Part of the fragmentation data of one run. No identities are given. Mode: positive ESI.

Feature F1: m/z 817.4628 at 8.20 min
strong (>30%): 104.9925 135.0031 749.4807 771.4641
medium (5-30%): 507.3774 621.4083
weak (<5%): 91.9048 195.0239 330.2658 351.6793

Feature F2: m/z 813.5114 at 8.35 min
strong (>30%): 813.5087
medium (5-30%): 81.0702 91.9034 467.0244 471.2926 493.3562 519.2963 535.2867 784.0185
weak (<5%): 110.0317

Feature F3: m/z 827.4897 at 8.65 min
strong (>30%): 827.4908
medium (5-30%): 91.9047 210.9399 311.1372 397.1768 462.1446 510.2605 657.3253 769.4427 775.9764

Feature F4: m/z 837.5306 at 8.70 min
strong (>30%): 837.5301
medium (5-30%): 91.9016 321.1672 363.2129 497.3103
weak (<5%): 95.0858 115.8979 121.8430 188.0004 768.6053

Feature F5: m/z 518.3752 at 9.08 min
strong (>30%): 361.1931 417.2556 473.3188
medium (5-30%): 240.0846 249.0670 305.1303
weak (<5%): 91.9023 91.9070 356.7310 473.2548

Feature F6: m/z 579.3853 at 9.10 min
strong (>30%): 511.3973 533.3792
medium (5-30%): 401.3378 503.2464
weak (<5%): 91.9047 95.0853 104.9922 177.0137 515.3718

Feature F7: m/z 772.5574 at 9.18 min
strong (>30%): 137.0598 473.4357
medium (5-30%): 97.0286 161.0600 175.0757 233.0812 497.4353 539.4464 551.4482 569.4574

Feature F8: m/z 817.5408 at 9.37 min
strong (>30%): 817.5425
medium (5-30%): 85.0289 91.9037 174.0614 313.2736 497.3082 548.7933
weak (<5%): 161.0954

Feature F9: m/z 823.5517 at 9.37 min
strong (>30%): 823.5500
medium (5-30%): 81.0700 95.0855 107.0857 151.0755 191.1069 192.2411 349.2299 497.3098 679.0328

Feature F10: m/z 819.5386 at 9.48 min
strong (>30%): 819.5466
medium (5-30%): 81.0702 91.9032 345.2036 497.3072 523.3243 539.3185
weak (<5%): 97.1012 521.3064 563.2878

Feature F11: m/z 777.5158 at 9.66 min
strong (>30%): 777.5110
medium (5-30%): 497.3090 521.2717 709.5602
weak (<5%): 91.9017 91.9071 293.8141 491.2627 496.1765 504.2216

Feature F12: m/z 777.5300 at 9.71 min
strong (>30%): 709.5597
medium (5-30%): 519.2932
weak (<5%): 85.0287 91.9048 95.0861 97.1017 461.3210 467.2598 497.3068 610.2708

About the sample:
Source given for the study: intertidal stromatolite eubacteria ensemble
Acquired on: Q Exactive
Preparation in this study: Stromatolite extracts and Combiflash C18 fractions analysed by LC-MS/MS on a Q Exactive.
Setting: intertidal pool
Dataset: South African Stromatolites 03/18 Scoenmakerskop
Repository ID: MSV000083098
